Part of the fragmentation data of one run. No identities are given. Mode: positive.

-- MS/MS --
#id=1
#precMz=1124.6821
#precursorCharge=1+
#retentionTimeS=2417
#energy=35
质荷比,相对强度
1106.6154,27
1105.6561,13
1096.7360,3
1095.6490,3
1066.6213,100
1065.6681,64
1038.6333,4
1037.6987,3
995.6635,7
994.5931,5

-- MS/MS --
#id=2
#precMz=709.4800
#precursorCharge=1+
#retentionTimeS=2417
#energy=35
质荷比,相对强度
691.3760,4
597.4987,100

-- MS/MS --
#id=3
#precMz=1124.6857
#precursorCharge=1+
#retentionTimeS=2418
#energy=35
质荷比,相对强度
1106.6155,24
1105.6455,13
1096.7341,4
1066.6132,100
1065.6549,54
1038.6106,4
995.5829,7
994.6405,4

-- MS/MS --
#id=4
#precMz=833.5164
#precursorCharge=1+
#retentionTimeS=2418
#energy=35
质荷比,相对强度
819.9060,21
815.3971,32
810.4023,23
809.7101,100
808.3644,33
789.0623,17
759.0501,53
745.2824,25
573.4563,78
317.3347,21

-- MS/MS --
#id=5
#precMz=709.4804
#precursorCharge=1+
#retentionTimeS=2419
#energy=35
质荷比,相对强度
611.3886,6
597.4650,100
453.0930,3

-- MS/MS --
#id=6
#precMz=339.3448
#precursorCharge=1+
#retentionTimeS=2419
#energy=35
质荷比,相对强度
322.2875,100
321.2364,46
304.3026,70
303.3294,28
269.3347,5
255.2867,6
226.1789,6
212.1181,5
198.2321,4
149.1362,5

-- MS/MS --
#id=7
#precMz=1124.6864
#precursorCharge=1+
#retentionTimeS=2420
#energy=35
质荷比,相对强度
1106.5964,26
1105.6410,20
1096.6099,3
1066.5970,100
1065.6455,91
1038.6455,4
1037.6523,3
995.6174,7
994.6055,7

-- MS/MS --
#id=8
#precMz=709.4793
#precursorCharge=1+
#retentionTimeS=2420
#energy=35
质荷比,相对强度
691.2592,4
629.6269,4
611.4783,3
597.4029,100
471.2495,4
453.0673,5

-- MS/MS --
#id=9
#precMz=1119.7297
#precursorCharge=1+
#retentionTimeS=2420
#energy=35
质荷比,相对强度
1091.1587,70
1075.6417,60
1021.6182,38
1009.1313,100
962.4646,58
948.7490,68
867.6656,54
828.5612,40
602.4904,72
460.1290,41

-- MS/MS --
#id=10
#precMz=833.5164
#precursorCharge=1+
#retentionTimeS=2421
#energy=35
质荷比,相对强度
815.0938,20
810.3754,28
809.6316,41
808.5616,30
759.8104,17
592.1580,12
573.4889,100
555.4273,12
523.1145,16
317.3431,31

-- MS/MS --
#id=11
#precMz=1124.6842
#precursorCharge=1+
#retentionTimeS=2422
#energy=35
质荷比,相对强度
1106.6453,25
1105.6689,10
1096.7390,4
1066.6178,100
1065.6257,47
1038.6307,4
995.6359,6
994.6929,4

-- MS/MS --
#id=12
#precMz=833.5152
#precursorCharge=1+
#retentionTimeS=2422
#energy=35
质荷比,相对强度
815.2252,17
810.5406,11
809.5937,100
801.2516,17
758.9709,16
703.1376,16
636.1776,9
573.3388,44
553.3536,20
317.2680,13

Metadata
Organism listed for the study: Brassica oleracea var. capitata
Instrument: LTQ-FT (Thermo Fisher Scientific)
Sample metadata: cultivar: K7-705; organism: Brassica oleracea var. capitata; tissue: leaf
Study: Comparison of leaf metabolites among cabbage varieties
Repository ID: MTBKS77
